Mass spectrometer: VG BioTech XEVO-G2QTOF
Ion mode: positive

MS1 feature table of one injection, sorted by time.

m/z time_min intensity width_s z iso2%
779.260 4.66 1.0e3 4 - -
491.170 4.66 8.5e2 1 - -
527.193 4.66 6.8e2 2 - -
707.234 4.66 4.3e2 1 - -
662.256 4.67 1.2e3 1 - -
620.244 4.67 4.9e2 1 - -
666.216 4.67 9.1e2 3 - -
635.239 4.67 5.5e2 1 - -
635.208 4.67 7.6e2 1 - -
665.211 4.68 1.1e3 3 - -
1290.381 4.68 6.0e2 2 1 -
625.176 4.68 4.2e2 1 - -
652.208 4.68 6.5e2 2 - -
590.268 4.68 6.2e2 2 - -
642.244 4.71 4.1e2 2 - -
1205.369 4.71 1.3e3 2 1 -
511.195 4.71 9.3e2 3 - -
646.179 4.71 8.3e2 1 - -
529.198 4.71 7.4e2 2 - -
646.261 4.71 5.9e2 2 - -
1292.380 4.71 4.8e2 2 1 20
493.185 4.71 4.3e2 2 - -
778.249 4.71 4.2e2 1 - -
647.274 4.71 4.8e2 2 - -
565.201 4.71 8.2e2 1 - -
609.175 4.71 7.9e2 2 - -
646.189 4.71 7.6e2 4 1 -
610.170 4.71 4.5e2 3 - -
777.269 4.72 5.8e2 1 - -
1207.369 4.72 4.9e2 2 - -
493.193 4.72 4.5e2 3 - -
675.233 4.72 5.0e2 2 - -
835.283 4.72 4.8e2 1 - -
1205.347 4.72 4.6e2 1 - -
661.251 4.72 9.9e2 2 - -
606.258 4.72 7.0e2 1 - -
566.221 4.72 5.3e2 1 - -
417.152 4.72 4.5e2 2 1 -
646.267 4.72 8.3e2 1 - -
777.246 4.73 6.2e2 0 - -
